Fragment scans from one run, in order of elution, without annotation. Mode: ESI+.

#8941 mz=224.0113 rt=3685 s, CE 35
152.1160 6
153.0391 3
182.8690 100
196.1801 4
200.8729 7
205.0141 4
206.0750 8
207.0891 17
208.1221 19

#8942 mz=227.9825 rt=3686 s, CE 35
156.9728 3
172.1185 4
186.9171 100
191.0793 2
200.1735 4
209.2186 4
210.2200 9
211.1122 4

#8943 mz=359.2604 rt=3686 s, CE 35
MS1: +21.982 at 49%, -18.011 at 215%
251.1352 4
271.2481 2
276.1740 4
296.2467 5
299.2068 3
312.7236 4
318.1172 8
323.2141 21
340.4017 46
341.2625 100
350.1577 3

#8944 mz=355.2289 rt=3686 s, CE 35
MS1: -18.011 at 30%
189.0784 2
224.9765 2
243.1418 2
261.2962 2
267.1152 4
285.1031 2
297.2384 2
313.8878 33
319.2440 7
331.1968 4
331.9138 5
336.3776 31
337.2634 100
346.3218 3

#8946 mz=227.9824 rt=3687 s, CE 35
175.0470 2
186.9169 100
210.1468 9

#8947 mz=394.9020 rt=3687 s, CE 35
165.0177 3
167.0878 21
175.0845 8
181.1288 2
185.0901 4
193.0754 2
203.2454 2
213.1165 4
234.8256 3
236.9870 3
239.2894 3
253.2043 13
255.3038 2
257.1494 4
265.0064 5
276.1230 5
294.1828 2
296.0361 3
307.0665 4
311.0885 3
316.0555 4
317.2681 3
323.2802 10
335.3231 16
339.0253 4
349.4130 6
351.3542 3
353.8029 13
358.1149 5
359.4191 2
363.3992 11
366.6722 6
376.2256 37
377.3250 100
378.0497 2
386.1966 2

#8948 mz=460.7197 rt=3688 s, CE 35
185.1077 6
230.2152 11
239.1659 8
254.9771 8
265.0129 8
301.3407 6
309.3126 8
321.3063 7
331.1972 20
335.1691 19
345.0505 15
354.7381 22
358.1173 12
369.0776 7
370.9848 14
378.3627 10
379.4125 23
392.9204 18
397.0417 46
401.1749 11
404.3582 22
414.2265 43
415.0304 20
416.0924 12
419.1974 92
424.6642 72
426.2832 6
428.3979 10
434.0344 11
436.8312 18
439.4896 12
442.2908 100
443.3062 62
444.3481 24
450.8180 17
451.7679 19

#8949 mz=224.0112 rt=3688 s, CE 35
152.1135 4
153.0882 4
165.0010 2
182.9987 100
196.0807 3
200.8638 6
205.1024 4
206.2304 4
207.0771 28
208.0957 18
208.9137 4

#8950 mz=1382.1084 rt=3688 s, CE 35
1299.8706 66
1364.5754 100

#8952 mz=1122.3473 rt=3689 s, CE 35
582.9771 3
678.4788 4
765.8977 9
766.8018 4
778.2788 14
779.3204 4
858.2452 5
878.1322 14
878.9235 6
890.2623 28
891.0419 11
970.5444 2
990.1984 100
991.0605 14
1028.9395 2

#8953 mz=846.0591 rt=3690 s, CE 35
370.1042 17
382.7174 14
663.4024 24
719.9354 16
748.2495 20
750.1810 31
772.4252 25
799.5546 7
807.2347 29
809.5477 43
810.1818 37
813.6581 8
817.6299 100
827.2435 38
828.3325 44
837.3558 22

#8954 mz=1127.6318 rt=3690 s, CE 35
959.5525 40
1054.5347 16
1057.5575 33
1081.1399 16
1109.1147 100

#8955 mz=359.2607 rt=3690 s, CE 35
133.0976 4
163.1439 3
209.0770 2
247.2411 3
251.2792 11
256.9043 3
287.2323 2
305.0801 3
317.8613 10
323.2815 15
341.2315 100
342.0021 2
343.2474 3

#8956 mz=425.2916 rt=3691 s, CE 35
137.1428 5
173.2020 8
186.9690 5
192.1875 7
205.2224 4
235.1401 5
245.2917 5
252.9943 7
265.1649 16
266.2852 5
277.2355 6
281.0828 6
313.1580 14
331.3734 7
337.3023 16
338.3801 8
339.1282 16
341.4220 6
345.3877 7
348.2025 8
351.1305 6
359.3976 10
365.3324 42
367.3247 20
369.2395 4
378.3667 10
381.3264 4
383.9909 27
387.1988 7
389.2814 11
399.0091 11
401.7721 24
407.3618 100
408.4116 10
415.8055 8
418.2937 6

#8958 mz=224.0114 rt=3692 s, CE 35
149.1550 2
152.1881 3
153.0682 6
154.1679 3
178.1627 3
182.8782 100
200.8222 4
205.2320 7
206.0773 4
207.1742 25
208.0693 17
209.0017 2

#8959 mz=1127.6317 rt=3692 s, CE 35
936.1631 100
1057.5148 49
1109.6467 19

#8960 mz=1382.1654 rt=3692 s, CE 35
834.7421 25
1345.7734 12
1360.7639 100
1366.0757 62

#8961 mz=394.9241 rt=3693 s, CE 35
131.0449 4
141.0909 2
161.1603 2
167.1924 34
177.1644 5
203.0267 2
204.0156 4
223.1380 3
225.1613 2
229.2305 3
249.9991 2
251.1781 3
253.2517 13
269.1770 4
281.7657 2
282.7570 5
289.2812 3
307.2113 11
309.3805 4
319.8986 12
323.3719 3
325.7793 3
331.2025 5
335.3131 10
337.0961 4
349.1656 8
358.2301 3
363.3872 5
375.3531 5
376.3717 39
377.3582 100
379.6611 4
382.9922 7
384.9217 5

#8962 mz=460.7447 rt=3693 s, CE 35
178.9485 3
182.8183 4
189.8485 3
206.9739 3
212.9950 2
235.0665 4
238.0921 6
260.0425 3
269.2650 9
281.9780 4
287.0390 11
305.1458 9
315.1426 3
319.3323 3
346.3568 3
367.0659 5
369.3828 4
376.6744 7
397.1117 13
400.4690 6
403.2396 4
404.2383 5
410.6539 4
414.2003 52
415.4171 6
416.1837 11
417.2553 14
418.2343 10
419.1713 38
419.8509 16
424.4248 17
433.3294 4
436.7508 13
441.2245 15
442.2787 100
443.2973 44

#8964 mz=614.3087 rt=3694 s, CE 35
211.0661 9
267.2208 8
282.9354 5
304.0836 7
321.9977 11
333.4149 9
346.0471 10
358.2577 10
360.2092 17
366.2408 8
380.3249 36
397.0879 9
414.3591 6
444.7198 8
483.2182 6
486.2722 22
491.9084 5
495.2773 4
509.2722 3
522.2402 11
552.9494 7
554.5457 11
555.4548 5
568.1243 24
569.1659 13
572.6396 28
577.9490 20
581.1325 9
584.5020 17
586.5432 11
589.0613 5
590.5916 14
595.7170 100
596.9586 33

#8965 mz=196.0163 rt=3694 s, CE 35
94.9747 2
108.0706 2
110.0323 4
121.0054 3
124.1007 3
138.0459 100
139.0566 15
151.0123 7
151.9837 9
154.8907 95
166.9512 5
172.8869 5
177.1148 9
178.1582 4
183.9607 10

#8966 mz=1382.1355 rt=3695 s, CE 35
1316.2314 100
1324.6935 17
1358.8871 59

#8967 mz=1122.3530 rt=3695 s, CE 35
434.0102 2
532.3229 6
554.1544 3
665.9619 8
678.0588 4
745.9620 3
766.0834 8
768.3395 4
778.1756 11
779.2178 7
789.9562 8
870.1897 3
878.0784 24
879.0842 21
889.9934 18
890.8365 5
970.3491 3
990.0991 100
991.1738 30
1010.0110 2
1033.9512 5
1104.4121 4

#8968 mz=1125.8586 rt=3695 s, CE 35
1059.6204 67
1079.7427 100

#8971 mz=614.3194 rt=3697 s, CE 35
219.1544 13
325.2396 19
332.2750 8
357.1868 24
397.2980 14
413.3694 4
415.3521 14
439.5294 16
444.6702 25
447.3989 9
475.5363 6
495.4352 20
502.3194 7
505.4561 28
507.9526 29
515.7115 25
519.6164 6
525.6710 3
537.5518 9
540.1291 9
553.4904 5
558.6688 17
560.3374 20
568.1300 41
569.0394 19
576.0095 68
578.3937 13
585.3173 31
586.7453 14
594.5002 25
595.5831 100
596.4982 79
597.4970 15

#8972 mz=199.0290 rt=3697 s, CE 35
66.9515 7
69.0067 18
71.0446 7
72.0424 10
79.0226 11
81.0289 20
82.9024 45
85.0281 4
86.0383 7
90.9930 3
92.9844 15
94.9934 24
95.8635 3
97.0853 43
98.0209 4
98.9241 4
100.0322 18
106.9549 28
109.1346 6
110.9189 27
112.1171 3
114.0204 15
120.9987 26
122.0483 3
124.1294 5
125.0435 9
128.1263 14
135.0419 7
139.0167 4
142.1362 4
156.1431 5
157.9040 100
163.1513 7
171.0923 4
180.1994 9
181.0735 14

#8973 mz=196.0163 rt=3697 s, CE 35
110.1082 4
111.0827 2
133.0437 3
135.1662 3
138.0801 89
139.0946 17
150.1257 2
150.8934 3
151.9755 9
153.9632 4
154.9962 100
163.9028 3
166.9207 6
172.9841 5
177.0744 3
178.0510 20
184.2209 16
186.9574 4

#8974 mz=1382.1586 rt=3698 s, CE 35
1363.8726 100
1364.4983 54

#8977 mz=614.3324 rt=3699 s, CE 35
227.1568 6
252.0380 7
262.8799 10
269.1795 7
283.1476 23
287.3107 7
325.2977 7
335.3729 7
360.7604 6
372.4246 4
383.3298 34
388.3256 4
389.2778 14
394.6945 64
455.2498 15
461.3093 14
500.3906 12
508.3530 7
509.5715 25
515.4001 7
527.1400 5
527.9799 19
566.1017 49
568.1384 65
569.2443 15
570.1262 14
572.9348 24
574.4929 24
577.9937 78
582.9770 56
595.8668 100
596.6317 22
597.2789 9
605.2769 48

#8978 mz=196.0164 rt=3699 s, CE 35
84.1080 2
108.8949 3
109.9224 5
112.0843 3
133.1033 8
137.9590 87
139.1373 17
151.1448 7
152.0354 8
154.9142 100
165.8286 2
167.1572 2
176.1907 3
177.1501 12
178.1228 12
179.0996 3
184.0219 14

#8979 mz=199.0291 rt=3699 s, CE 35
66.9449 11
68.9729 20
69.9739 4
72.0856 8
79.0003 12
80.9928 21
82.0400 5
82.9929 42
83.9820 4
85.9854 5
91.0093 2
92.9701 20
94.9889 20
95.9456 3
97.0531 43
98.9076 2
99.9909 15
107.0005 24
108.0143 3
109.1171 5
111.0679 23
112.0642 2
114.1522 16
121.0316 20
123.1431 4
125.0405 9
128.0786 9
135.0634 5
139.0486 6
142.0900 3
156.1473 8
158.0014 100
163.1371 7
171.1763 2
180.1728 9
181.0737 11

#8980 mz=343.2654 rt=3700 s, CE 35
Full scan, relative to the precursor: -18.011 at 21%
307.2627 5
314.3847 16
315.3514 6
325.3163 100

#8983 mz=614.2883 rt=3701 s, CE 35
184.8456 9
269.1261 12
309.3136 11
313.1313 34
324.8683 7
342.0717 17
342.7665 16
393.2911 7
403.3165 9
507.1058 11
509.1198 16
511.1529 34
532.0003 21
539.5772 26
540.2195 21
541.5296 6
543.3885 27
551.8488 30
559.0319 34
565.2528 12
568.3919 56
569.7836 24
571.2625 39
572.2101 30
573.0927 22
577.9072 30
586.3667 64
587.6284 36
592.1944 55
595.5626 100
596.4422 72
597.3937 14
598.8653 17
604.7619 28
608.7960 43
610.0647 7

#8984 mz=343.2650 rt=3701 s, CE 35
307.2917 3
324.6907 31
325.3898 100

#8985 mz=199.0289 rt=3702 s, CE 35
67.0129 5
68.9719 14
70.0669 3
71.0126 4
72.0537 7
79.0489 9
80.9721 13
81.9420 5
83.0257 34
84.0230 4
85.0343 3
86.0041 8
92.9754 16
96.1333 5
96.9902 39
97.9097 5
100.0727 15
106.9874 20
109.0905 4
111.0580 17
113.9958 10
121.0080 21
122.0737 3
123.1415 5
123.9637 3
125.1351 8
128.1407 10
129.1238 3
135.0744 3
138.1007 4
139.0967 4
142.1530 4
157.9002 100
163.1230 7
180.1498 6
181.1315 11

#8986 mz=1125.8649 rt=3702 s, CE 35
844.6486 37
993.0032 26
1023.2173 8
1062.8354 100
1083.4841 26
1111.5682 56

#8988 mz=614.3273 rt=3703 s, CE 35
297.0992 11
329.1187 4
352.4354 18
404.7812 5
407.4427 3
411.4496 5
420.7507 10
423.3613 9
454.4119 11
459.4075 6
483.2064 35
484.0877 8
486.2017 7
487.3117 6
489.3977 3
506.8583 3
509.2409 8
515.1530 14
519.1125 3
521.2560 8
526.1617 6
543.4322 29
555.8196 11
558.6237 7
567.6609 70
568.5450 35
572.6464 9
577.9798 33
580.2838 6
582.0576 16
586.0272 8
594.0338 15
595.6586 94
596.4427 100
597.4443 17
605.5026 13

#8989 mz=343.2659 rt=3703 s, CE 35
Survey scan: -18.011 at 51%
247.2413 3
297.2586 2
307.2419 3
325.3156 100

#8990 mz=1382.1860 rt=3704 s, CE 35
1382.1113 100

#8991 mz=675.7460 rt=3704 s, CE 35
385.0936 17
411.0356 20
425.5154 15
431.3087 15
435.2238 12
447.0422 8
482.4958 6
553.3083 10
573.0809 11
579.4191 16
583.3035 12
612.3109 11
617.4044 3
621.4841 21
629.7952 11
633.6049 6
634.4738 6
635.5998 8
639.9008 20
640.5653 17
641.9783 4
651.5639 5
657.2320 100
657.9825 21
661.2188 27
666.2775 27

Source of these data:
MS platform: LTQ-FT (Thermo Fisher Scientific)
This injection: blank or medium control
Dataset: LC-MS analysis of parsley
Accession: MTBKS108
